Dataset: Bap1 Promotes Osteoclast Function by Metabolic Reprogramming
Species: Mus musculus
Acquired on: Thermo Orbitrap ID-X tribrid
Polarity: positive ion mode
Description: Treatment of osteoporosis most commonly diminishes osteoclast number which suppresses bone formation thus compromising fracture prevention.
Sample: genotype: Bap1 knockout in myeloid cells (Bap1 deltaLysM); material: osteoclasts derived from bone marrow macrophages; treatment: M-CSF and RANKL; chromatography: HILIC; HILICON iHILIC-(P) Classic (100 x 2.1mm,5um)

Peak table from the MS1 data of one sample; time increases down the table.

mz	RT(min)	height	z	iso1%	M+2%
255.159	7.48	7.7e3	-	-	-
126.103	7.48	7.7e3	-	-	-
213.123	7.48	6.1e3	-	-	-
147.092	7.48	5.9e3	-	-	-
99.044	7.48	5.2e3	-	-	-
74.096	7.51	1.7e5	1	4	-
408.029	7.51	2.2e4	-	-	-
129.102	7.51	2.0e4	-	-	-
124.076	7.51	1.8e4	-	-	-
120.056	7.51	1.2e4	-	-	-
257.149	7.51	1.0e4	-	-	-
680.481	7.51	8.3e3	-	-	-
109.101	7.51	7.5e3	-	-	-
150.091	7.51	7.4e3	-	-	-
492.241	7.51	7.1e3	-	-	-
168.077	7.51	6.9e3	-	-	-
182.154	7.51	6.2e3	-	-	-
241.155	7.51	6.2e3	-	-	-
87.067	7.51	5.2e3	-	-	-
128.107	7.51	5.1e3	-	-	-
125.107	7.54	1.4e4	-	-	-
383.218	7.54	1.2e4	-	-	-
284.122	7.54	1.1e4	-	-	-
141.066	7.54	8.3e3	-	-	-
212.101	7.54	4.4e3	-	-	-
193.122	7.54	4.4e3	-	-	-
211.133	7.54	3.7e3	-	-	-
234.077	7.57	3.7e4	-	-	-
417.240	7.57	2.7e4	-	-	-
497.259	7.57	2.4e4	2	39	-
447.242	7.57	1.8e4	2	43	-
323.156	7.57	1.4e4	-	-	-
488.806	7.57	1.0e4	-	-	-
515.111	7.57	9.4e3	-	-	-
552.772	7.57	9.3e3	2	75	-
289.162	7.57	8.0e3	-	-	-
405.200	7.57	7.9e3	-	-	-
113.060	7.57	7.0e3	-	-	-
87.055	7.57	6.1e3	-	-	-
213.095	7.57	4.6e3	-	-	-
272.043	7.61	1.6e4	-	-	-
920.345	7.61	1.5e4	-	-	-
442.147	7.61	1.4e4	-	-	-
464.235	7.61	9.7e3	-	-	-
162.128	7.61	5.1e3	-	-	-
91.029	7.64	6.9e4	-	-	-
261.037	7.64	2.2e4	-	-	-
225.016	7.64	1.2e4	-	-	-
98.984	7.64	1.1e4	-	-	-
243.074	7.64	1.0e4	-	-	-
111.080	7.64	9.4e3	-	-	-
183.102	7.64	6.0e3	-	-	-
102.129	7.64	5.8e3	-	-	-
123.055	7.67	1.5e5	-	-	-
486.298	7.67	3.2e4	2	46	-
449.077	7.67	2.8e4	-	-	-
228.196	7.67	2.3e4	-	-	-
239.139	7.67	1.7e4	-	-	-
283.019	7.67	1.6e4	-	-	-
444.380	7.67	1.3e4	-	-	-
243.026	7.67	9.9e3	-	-	-
135.067	7.67	8.5e3	-	-	-
338.342	7.67	7.4e3	-	-	-
283.175	7.67	5.7e3	-	-	-
310.087	7.67	5.6e3	-	-	-
125.096	7.67	5.4e3	-	-	-
220.118	7.67	4.2e3	-	-	-
426.991	7.70	8.0e4	-	-	-
127.073	7.70	2.8e4	-	-	-
684.256	7.70	2.7e4	1	32	-
588.074	7.70	2.4e4	-	-	-
448.973	7.70	2.2e4	-	-	-
531.408	7.70	8.0e3	-	-	-
654.186	7.73	1.4e5	1	27	5
277.103	7.73	5.7e4	-	-	-
302.054	7.73	4.6e4	-	-	-
111.092	7.73	2.3e4	-	-	-
510.194	7.73	1.7e4	-	-	-
122.081	7.73	1.6e4	-	-	-
667.229	7.73	1.0e4	-	-	-
87.092	7.73	9.3e3	-	-	-
98.073	7.73	8.9e3	-	-	-
295.150	7.73	7.9e3	-	-	-
689.211	7.73	7.6e3	-	-	-
139.075	7.73	7.0e3	-	-	-
126.077	7.73	6.4e3	-	-	-
114.103	7.73	5.7e3	-	-	-
209.154	7.73	5.3e3	-	-	-
263.087	7.76	8.8e4	-	-	-
124.086	7.76	7.7e4	-	-	-
114.067	7.76	6.8e4	-	-	-
327.597	7.76	5.5e4	2	32	-
511.302	7.76	7.9e3	-	-	-
101.060	7.76	7.6e3	-	-	-
262.237	7.76	6.2e3	-	-	-
146.165	7.76	5.7e3	-	-	-
164.107	7.76	5.2e3	-	-	-
330.073	7.76	5.1e3	-	-	-
128.118	7.76	4.7e3	-	-	-
887.334	7.80	2.2e4	-	-	-
200.176	7.80	2.2e4	-	-	-
192.050	7.80	1.5e4	-	-	-
285.069	7.80	1.3e4	-	-	-
268.049	7.80	8.0e3	-	-	-
545.122	7.80	5.8e3	-	-	-
200.128	7.80	5.1e3	-	-	-
97.991	7.80	4.4e3	-	-	-
74.097	7.83	7.4e4	-	-	-
683.138	7.83	6.3e4	-	-	-
682.887	7.83	4.3e4	2	84	-
445.738	7.83	4.2e4	-	-	-
505.257	7.83	3.1e4	2	55	-
205.118	7.83	2.6e4	-	-	-
683.639	7.83	2.0e4	-	-	-
910.514	7.83	1.6e4	-	-	-
101.107	7.83	1.3e4	-	-	-
910.847	7.83	1.2e4	-	-	-
233.124	7.83	1.1e4	-	-	-
519.315	7.83	8.2e3	-	-	-
306.093	7.83	7.9e3	-	-	-
529.127	7.83	6.2e3	-	-	-
895.562	7.83	4.6e3	-	-	-
92.038	7.83	4.5e3	-	-	-
195.088	7.83	3.7e3	-	-	-
249.072	7.86	3.9e4	-	-	-
522.274	7.86	1.4e4	3	70	-
115.123	7.86	1.3e4	-	-	-
133.063	7.86	1.3e4	-	-	-
446.240	7.86	1.1e4	-	-	-
238.038	7.86	1.0e4	-	-	-
69.045	7.86	5.2e3	-	-	-
121.076	7.86	5.1e3	-	-	-
141.102	7.86	5.1e3	-	-	-
153.077	7.86	4.7e3	-	-	-
180.102	7.86	3.9e3	-	-	-
146.980	7.89	1.4e5	-	-	-
340.081	7.89	1.2e5	1	6	-
529.973	7.89	7.5e4	1	22	15
529.985	7.89	2.9e4	-	-	-
570.999	7.89	2.8e4	-	-	-
142.939	7.89	1.8e4	-	-	-
327.724	7.89	1.8e4	-	-	-
262.888	7.89	1.3e4	-	-	-
870.309	7.89	1.3e4	-	-	-
690.781	7.89	1.3e4	-	-	-
305.146	7.89	1.2e4	-	-	-
589.010	7.89	1.2e4	-	-	-
113.107	7.89	1.1e4	-	-	-
444.220	7.89	1.0e4	-	-	-
337.172	7.89	8.4e3	-	-	-
551.954	7.89	7.3e3	-	-	-
138.103	7.89	6.8e3	-	-	-
691.381	7.89	6.2e3	-	-	-
153.066	7.89	4.8e3	-	-	-
115.087	7.92	9.3e4	1	8	-
319.161	7.92	1.0e4	-	-	-
165.102	7.92	5.8e3	-	-	-
133.076	7.92	4.2e3	-	-	-
948.214	7.95	8.7e4	2	66	-
947.962	7.95	5.7e4	2	170	-
758.973	7.95	1.7e4	-	-	-
343.737	7.95	1.0e4	-	-	-
444.032	7.99	3.8e4	-	-	-
484.277	7.99	3.0e4	-	-	-
493.306	7.99	1.1e4	2	61	-
169.086	7.99	6.2e3	-	-	-
404.026	8.02	1.7e5	-	-	-
123.055	8.02	1.5e5	-	-	-
590.090	8.02	6.0e4	-	-	-
262.140	8.02	5.2e4	-	-	-
706.082	8.02	2.7e4	-	-	-
618.074	8.02	2.4e4	-	-	-
693.197	8.02	2.0e4	-	-	-
84.081	8.02	1.6e4	-	-	-
479.290	8.02	1.5e4	2	74	-
152.107	8.02	9.7e3	-	-	-
105.070	8.02	9.6e3	-	-	-
137.071	8.02	8.0e3	-	-	-
80.049	8.02	5.1e3	-	-	-
186.160	8.05	1.5e5	1	9	-
290.146	8.05	1.0e5	-	-	-
777.634	8.05	3.2e4	2	51	-
277.103	8.05	3.1e4	-	-	-
796.907	8.05	2.8e4	-	-	-
426.264	8.05	2.8e4	-	-	-
575.889	8.05	2.2e4	-	-	-
259.093	8.05	1.9e4	-	-	-
617.823	8.05	1.7e4	-	-	-
621.812	8.05	1.6e4	-	-	-
129.077	8.05	1.5e4	-	-	-
517.936	8.05	1.2e4	-	-	-
104.098	8.05	1.1e4	-	-	-
173.082	8.05	7.8e3	-	-	-
300.780	8.05	6.6e3	-	-	-
168.150	8.05	6.2e3	-	-	-
105.104	8.08	5.9e4	-	-	-
263.087	8.08	5.4e4	-	-	-
478.773	8.08	3.9e4	2	60	-
706.227	8.08	3.2e4	-	-	-
711.127	8.08	3.2e4	-	-	-
617.698	8.08	1.4e4	-	-	-
670.091	8.08	1.2e4	-	-	-
134.045	8.08	9.4e3	-	-	-
102.091	8.08	7.6e3	-	-	-
95.086	8.08	6.2e3	-	-	-
104.111	8.11	7.2e4	-	-	-
245.077	8.11	3.0e4	-	-	-
706.369	8.11	3.0e4	-	-	-
777.883	8.11	2.6e4	-	-	-
104.112	8.11	2.2e4	-	-	-
428.037	8.11	2.2e4	-	-	-
309.166	8.11	2.0e4	-	-	-
705.939	8.11	2.0e4	-	-	-
104.116	8.11	1.4e4	-	-	-
104.101	8.11	1.3e4	-	-	-
104.102	8.11	1.0e4	-	-	-
146.165	8.11	9.3e3	-	-	-
169.133	8.11	8.9e3	-	-	-
832.755	8.11	8.5e3	-	-	-
68.129	8.14	1.7e5	-	-	-
249.072	8.14	9.0e4	-	-	-
176.093	8.14	8.0e4	-	-	-
173.479	8.14	5.9e4	-	-	-
484.117	8.14	5.1e4	-	-	-
68.240	8.14	4.5e4	-	-	-
68.241	8.14	3.1e4	-	-	-
486.285	8.14	2.9e4	-	-	-
104.113	8.14	2.4e4	-	-	-
669.079	8.14	2.2e4	-	-	-
153.289	8.14	1.9e4	-	-	-
153.291	8.14	1.5e4	-	-	-
68.350	8.14	1.4e4	-	-	-
823.263	8.14	1.4e4	2	129	-
308.081	8.14	1.2e4	-	-	-
148.114	8.14	1.1e4	-	-	-
584.351	8.14	1.1e4	-	-	-
426.766	8.14	1.0e4	-	-	-
163.133	8.14	8.6e3	-	-	-
622.314	8.14	7.1e3	-	-	-
88.112	8.17	1.7e5	-	-	-
353.211	8.17	1.6e5	2	27	-
102.128	8.17	1.2e5	-	-	-
472.282	8.17	6.9e4	2	46	-
213.098	8.17	5.8e4	-	-	-
556.138	8.17	5.8e4	-	-	-
401.236	8.17	4.7e4	-	-	-
397.261	8.17	2.5e4	2	37	-
316.162	8.17	1.3e4	-	-	-
133.097	8.17	1.2e4	-	-	-
97.040	8.17	8.8e3	-	-	-
789.123	8.20	7.6e4	1	23	-
351.224	8.20	6.4e4	2	30	-
214.091	8.20	3.2e4	-	-	-
565.781	8.20	1.5e4	-	-	-
318.176	8.20	1.2e4	-	-	-
161.128	8.20	1.2e4	-	-	-
192.088	8.20	6.9e3	-	-	-
356.076	8.23	7.9e4	-	-	-
355.019	8.23	4.6e4	-	-	-
279.686	8.23	3.1e4	2	31	-
104.111	8.23	2.7e4	-	-	-
447.251	8.23	1.7e4	-	-	-
993.105	8.23	1.5e4	-	-	-
308.696	8.23	1.1e4	-	-	-
127.050	8.23	5.7e3	-	-	-
993.705	8.26	4.3e4	-	-	-
621.945	8.26	3.5e4	-	-	-
621.068	8.26	3.4e4	-	-	-
300.701	8.26	2.3e4	-	-	-
381.722	8.26	9.5e3	-	-	-
820.753	8.26	7.0e3	-	-	-
338.342	8.26	6.9e3	-	-	-
709.648	8.29	1.6e5	1	39	-
621.319	8.29	1.3e5	-	-	-
621.444	8.29	1.2e5	-	-	-
710.508	8.29	1.1e5	-	-	-
827.754	8.29	9.0e4	-	-	-
621.194	8.29	8.6e4	2	71	-
621.569	8.29	6.5e4	-	-	-
993.505	8.29	5.8e4	-	-	-
993.905	8.29	4.2e4	-	-	-
993.303	8.29	3.3e4	1	51	-
621.820	8.29	3.0e4	-	-	-
994.106	8.32	3.6e4	-	-	-
641.155	8.32	3.6e4	-	-	-
317.675	8.32	2.4e4	-	-	-
432.264	8.32	1.6e4	2	52	-
486.298	8.32	1.4e4	-	-	-
699.784	8.32	1.1e4	-	-	-
129.066	8.32	9.3e3	-	-	-
141.066	8.32	8.1e3	-	-	-
412.962	8.32	7.6e3	-	-	-
478.786	8.32	6.7e3	-	-	-
139.018	8.32	6.5e3	-	-	-
106.086	8.32	6.0e3	-	-	-
256.030	8.35	8.1e4	1	7	13
375.224	8.35	5.5e4	-	-	-
604.385	8.35	5.2e4	1	31	-
274.041	8.35	3.6e4	-	-	-
123.040	8.35	3.4e4	-	-	-
188.116	8.35	2.6e4	-	-	-
419.559	8.35	2.2e4	3	44	-
390.968	8.35	2.0e4	-	-	-
400.244	8.35	1.9e4	-	-	-
215.016	8.35	1.7e4	-	-	-
374.905	8.35	1.3e4	-	-	-
712.507	8.38	3.8e4	-	-	-
712.077	8.38	2.7e4	-	-	-
226.155	8.38	2.4e4	-	-	-
712.649	8.38	2.2e4	-	-	-
711.933	8.38	1.5e4	-	-	-
831.089	8.38	1.3e4	3	87	-
606.085	8.38	1.2e4	-	-	-
444.032	8.42	1.2e5	1	12	-
392.551	8.42	1.1e5	3	62	-
575.133	8.42	5.9e4	1	20	-
438.246	8.42	5.2e4	3	64	-
712.220	8.42	4.1e4	-	-	-
712.363	8.42	3.5e4	-	-	-
300.278	8.42	3.1e4	-	-	-
830.588	8.42	2.7e4	3	85	-
365.049	8.42	2.4e4	-	-	-
623.443	8.42	1.6e4	-	-	-
712.794	8.42	1.2e4	-	-	-
98.984	8.42	1.2e4	-	-	-
89.071	8.42	1.1e4	-	-	-
179.107	8.42	9.5e3	-	-	-
257.150	8.42	8.4e3	-	-	-
111.080	8.42	7.9e3	-	-	-
108.068	8.42	7.9e3	-	-	-
115.075	8.42	7.3e3	-	-	-
306.075	8.45	7.4e4	1	10	-
122.071	8.45	4.3e4	-	-	-
484.976	8.45	2.8e4	-	-	-
502.002	8.45	2.5e4	-	-	-
623.318	8.45	1.3e4	-	-	-
365.207	8.45	1.0e4	-	-	-
506.945	8.45	1.0e4	-	-	-
623.193	8.45	9.8e3	-	-	-
163.098	8.45	8.1e3	-	-	-
138.103	8.45	6.8e3	-	-	-
193.134	8.45	6.1e3	-	-	-
154.086	8.45	5.2e3	-	-	-
72.044	8.45	5.0e3	-	-	-
154.061	8.48	6.6e3	-	-	-
125.038	8.48	5.0e3	-	-	-
367.693	8.48	4.7e3	-	-	-
168.066	8.48	4.1e3	-	-	-
265.112	8.51	9.6e4	1	13	-
144.048	8.51	1.7e4	-	-	-
100.112	8.51	1.4e4	-	-	-
114.091	8.51	1.4e4	-	-	-
178.975	8.51	7.4e3	-	-	-
96.056	8.51	7.1e3	-	-	-
195.138	8.51	5.2e3	-	-	-
213.149	8.51	3.2e3	-	-	-
301.688	8.54	1.0e4	-	-	-
146.081	8.54	1.0e4	-	-	-
141.051	8.54	8.6e3	-	-	-
199.180	8.54	6.4e3	-	-	-
433.908	8.54	6.0e3	-	-	-
177.975	8.54	5.8e3	-	-	-
115.123	8.54	4.9e3	-	-	-
123.055	8.57	1.4e5	-	-	-
158.961	8.57	3.5e4	-	-	-
134.118	8.57	2.8e4	-	-	-
280.994	8.57	2.7e4	-	-	-
239.967	8.57	2.6e4	1	18	-
655.104	8.57	1.3e4	-	-	-
550.869	8.57	8.7e3	-	-	-
104.114	8.57	4.8e3	-	-	-
158.081	8.57	4.8e3	-	-	-
137.107	8.57	4.7e3	-	-	-
257.978	8.61	3.8e4	-	-	-
171.149	8.61	9.3e3	-	-	-
299.004	8.61	8.1e3	-	-	-
161.082	8.61	5.9e3	-	-	-
162.128	8.61	4.5e3	-	-	-
282.991	8.61	4.4e3	-	-	-
135.055	8.61	3.0e3	-	-	-
205.155	8.64	2.0e4	-	-	-
433.574	8.64	1.1e4	-	-	-
278.694	8.64	1.1e4	-	-	-
144.102	8.64	9.6e3	-	-	-
680.480	8.64	8.7e3	-	-	-
212.188	8.64	7.7e3	-	-	-
111.080	8.64	7.6e3	-	-	-
99.092	8.64	7.6e3	-	-	-
154.098	8.64	6.0e3	-	-	-
125.090	8.64	6.0e3	-	-	-
219.994	8.64	5.7e3	-	-	-
338.342	8.64	5.4e3	-	-	-
300.202	8.64	4.6e3	-	-	-
255.159	8.64	4.1e3	-	-	-
127.061	8.64	3.7e3	-	-	-
164.082	8.64	3.3e3	-	-	-
193.122	8.64	3.3e3	-	-	-
102.128	8.67	1.0e5	-	-	-
132.077	8.67	9.2e4	-	-	-
131.118	8.67	4.1e4	-	-	-
